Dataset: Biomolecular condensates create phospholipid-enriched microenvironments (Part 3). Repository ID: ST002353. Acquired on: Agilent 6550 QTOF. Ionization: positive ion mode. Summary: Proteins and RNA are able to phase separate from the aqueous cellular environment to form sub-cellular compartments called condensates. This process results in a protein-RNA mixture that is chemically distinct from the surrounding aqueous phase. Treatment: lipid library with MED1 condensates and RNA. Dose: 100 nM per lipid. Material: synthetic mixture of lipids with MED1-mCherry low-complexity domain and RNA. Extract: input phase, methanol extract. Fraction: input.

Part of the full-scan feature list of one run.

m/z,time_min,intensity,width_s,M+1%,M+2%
257.073,25.66,4.9e3,19,-,-
347.010,25.66,4.0e3,14,-,-
260.206,25.66,2.5e3,7,-,-
351.077,25.68,1.1e4,34,-,-
313.273,25.68,3.1e3,9,-,-
244.226,25.68,2.8e3,18,-,-
356.321,25.68,2.0e3,6,-,-
289.213,25.70,2.9e3,6,-,-
337.060,25.71,1.2e4,28,-,-
400.253,25.71,5.5e3,35,-,-
155.032,25.71,4.8e3,11,-,-
215.093,25.71,3.5e3,20,-,-
150.025,25.71,3.3e3,21,-,-
665.149,25.71,2.7e3,8,-,-
228.201,25.71,2.7e3,6,-,-
344.013,25.71,2.1e3,14,-,-
427.279,25.73,1.3e4,112,-,-
412.286,25.73,2.5e3,6,-,-
214.184,25.73,2.2e3,9,-,-
643.167,25.75,5.1e3,20,-,-
415.244,25.75,4.0e3,22,-,-
113.059,25.75,4.0e3,12,-,-
305.267,25.75,3.1e3,10,-,-
298.206,25.75,2.8e3,6,-,-
651.134,25.75,2.7e3,9,-,-
159.073,25.75,2.5e3,11,-,-
387.254,25.77,3.3e3,21,-,-
421.336,25.77,2.9e3,13,-,-
375.017,25.78,2.7e3,11,-,-
324.214,25.78,2.6e3,7,-,-
363.252,25.78,2.0e3,7,-,-
285.210,25.80,9.4e3,35,-,-
681.123,25.80,4.8e3,12,-,-
667.108,25.80,4.1e3,15,-,-
716.492,25.80,2.4e3,16,-,-
337.310,25.80,2.3e3,5,-,-
87.043,25.80,1.9e3,9,-,-
117.112,25.81,1.2e4,19,-,-
217.081,25.81,4.2e3,27,-,-
413.265,25.81,2.9e3,21,-,-
341.312,25.81,2.3e3,5,-,-
169.157,25.81,2.1e3,13,-,-
313.245,25.83,5.2e3,17,-,-
357.202,25.83,4.2e3,25,-,-
133.098,25.83,2.8e3,7,-,-
245.150,25.83,2.6e3,10,-,-
289.146,25.83,2.4e3,6,-,-
317.245,25.83,2.1e3,8,-,-
379.181,25.85,3.8e4,22,20,-
385.131,25.85,4.1e3,22,-,-
264.242,25.85,4.0e3,8,-,-
146.080,25.85,2.5e3,11,-,-
646.130,25.85,2.4e3,9,-,-
147.067,25.85,2.3e3,12,-,-
354.283,25.86,3.7e3,17,-,-
178.091,25.86,3.2e3,12,-,-
180.108,25.86,3.0e3,16,-,-
410.997,25.86,2.5e3,17,-,-
314.271,25.86,2.3e3,16,-,-
259.166,25.88,5.1e3,8,-,-
327.261,25.88,5.1e3,17,-,-
188.093,25.88,2.7e3,11,-,-
194.120,25.88,2.7e3,6,-,-
353.035,25.90,1.4e4,22,-,-
327.213,25.90,1.2e4,7,-,-
123.079,25.90,6.6e3,30,-,-
192.108,25.90,3.7e3,20,-,-
231.137,25.90,2.4e3,7,-,-
73.075,25.90,2.1e3,7,-,-
715.488,25.91,5.7e3,31,-,-
355.293,25.91,4.0e3,24,-,-
747.478,25.91,3.8e3,24,-,-
350.163,25.91,3.5e3,19,-,-
102.054,25.91,2.9e3,14,-,-
327.299,25.91,2.7e3,12,-,-
296.106,25.91,2.1e3,7,-,-
381.237,25.93,1.9e4,36,28,-
337.211,25.93,1.5e4,32,-,-
367.050,25.93,8.7e3,19,-,-
155.105,25.93,8.0e3,35,-,-
425.299,25.93,3.8e3,27,-,-
367.255,25.95,1.4e4,72,35,-
349.305,25.95,6.9e3,26,-,-
697.097,25.95,5.0e3,11,-,-
401.209,25.95,4.9e3,21,-,-
683.082,25.95,4.9e3,12,-,-
301.175,25.95,3.9e3,19,-,-
461.357,25.96,2.0e4,46,32,-
143.115,25.96,1.2e4,19,-,-
149.128,25.96,1.1e4,14,-,-
411.285,25.96,7.5e3,33,-,-
699.058,25.96,7.2e3,7,-,-
405.007,25.96,3.1e3,6,-,-
369.009,25.98,3.4e4,6,11,18
198.158,25.98,3.0e4,11,-,-
383.024,25.98,2.4e4,5,-,-
263.104,25.98,2.3e4,14,19,-
206.140,25.98,1.9e4,5,-,-
136.939,25.98,1.8e4,4,-,-
38.961,25.98,1.8e4,6,-,-
139.121,25.98,1.5e4,7,-,-
129.101,25.98,1.3e4,14,-,-
406.965,25.98,1.1e4,4,-,-
207.128,25.98,9.8e3,5,-,-
225.052,25.98,9.4e3,11,-,-
242.283,25.98,8.4e3,6,-,-
255.179,25.98,8.2e3,4,-,-
119.118,25.98,7.8e3,4,-,-
212.173,25.98,5.9e3,12,-,-
130.097,25.98,5.7e3,9,-,-
713.072,25.98,5.5e3,7,-,-
273.048,25.98,4.6e3,10,-,-
390.991,25.98,3.8e3,13,-,-
391.304,25.98,3.8e3,7,-,-
116.142,26.00,3.6e4,4,-,-
178.122,26.00,3.2e4,4,-,-
192.137,26.00,2.7e4,5,-,-
130.158,26.00,2.6e4,5,-,-
124.111,26.00,2.6e4,4,-,-
176.139,26.00,2.5e4,15,-,-
128.117,26.00,1.9e4,4,-,-
110.095,26.00,1.8e4,4,-,-
138.126,26.00,1.8e4,4,-,-
125.107,26.00,1.6e4,4,-,-
113.106,26.00,1.4e4,3,-,-
122.096,26.00,1.3e4,19,-,-
339.311,26.00,1.2e4,4,-,-
97.074,26.00,1.0e4,4,-,-
134.116,26.00,9.7e3,4,-,-
261.158,26.00,7.5e3,11,-,-
60.078,26.00,6.6e3,7,-,-
289.191,26.00,6.4e3,11,-,-
126.102,26.00,5.8e3,4,-,-
383.964,26.00,5.3e3,7,-,-
147.113,26.00,5.3e3,9,-,-
151.119,26.00,4.7e3,14,-,-
397.268,26.00,4.5e3,23,-,-
234.152,26.00,4.4e3,5,-,-
330.226,26.01,3.9e4,6,-,-
324.218,26.01,2.8e4,10,-,-
100.085,26.01,2.3e4,5,-,-
398.289,26.01,1.9e4,4,-,-
366.262,26.01,1.8e4,4,-,-
350.267,26.01,1.8e4,5,-,-
298.237,26.01,1.7e4,4,-,-
201.086,26.01,1.6e4,17,-,-
661.100,26.01,1.5e4,9,-,-
368.243,26.01,1.4e4,7,-,-
358.256,26.01,1.3e4,8,-,-
675.116,26.01,1.1e4,9,-,-
119.087,26.01,8.5e3,58,-,-
395.254,26.01,6.4e3,6,-,-
341.241,26.01,4.8e3,26,-,-
659.141,26.03,9.2e3,23,-,-
217.156,26.03,8.5e3,6,-,-
645.126,26.05,1.6e4,21,-,-
273.215,26.05,1.5e4,12,-,-
386.251,26.05,1.2e4,10,-,-
246.169,26.06,6.6e3,8,-,-
204.108,26.08,3.2e4,9,-,-
342.222,26.08,2.8e4,9,-,-
247.125,26.08,2.2e4,9,-,-
259.192,26.08,1.7e4,6,-,-
171.096,26.08,1.7e4,9,-,-
279.263,26.08,1.6e4,9,-,-
340.210,26.08,1.3e4,6,-,-
103.038,26.08,6.8e3,10,-,-
267.153,26.09,4.1e4,9,-,-
215.123,26.09,3.8e4,9,-,-
141.086,26.09,3.6e4,9,-,-
177.083,26.09,3.5e4,9,-,-
224.123,26.09,3.2e4,9,-,-
138.086,26.09,2.9e4,9,-,-
181.044,26.09,2.3e4,9,-,-
163.070,26.09,2.2e4,9,-,-
95.081,26.09,1.6e4,9,-,-
289.243,26.09,1.6e4,12,-,-
155.101,26.09,1.5e4,9,-,-
314.091,26.09,1.5e4,9,-,-
282.238,26.09,1.4e4,9,-,-
213.107,26.09,1.4e4,10,-,-
358.218,26.09,1.3e4,12,-,-
253.172,26.09,1.3e4,9,-,-
281.169,26.09,1.3e4,9,-,-
242.170,26.09,1.2e4,9,-,-
195.169,26.09,1.2e4,10,-,-
167.101,26.09,1.1e4,9,-,-
279.224,26.09,1.1e4,10,-,-
211.126,26.09,1.1e4,9,-,-
179.101,26.09,1.1e4,9,-,-
177.122,26.09,1.1e4,10,-,-
281.204,26.09,9.9e3,9,-,-
267.226,26.09,9.5e3,9,-,-
232.149,26.09,9.4e3,9,-,-
247.163,26.09,9.1e3,9,-,-
274.202,26.09,8.8e3,26,-,-
207.133,26.09,8.5e3,11,-,-
420.329,26.11,2.1e4,11,-,-
261.243,26.11,1.8e4,48,-,-
280.196,26.11,8.9e3,9,-,-
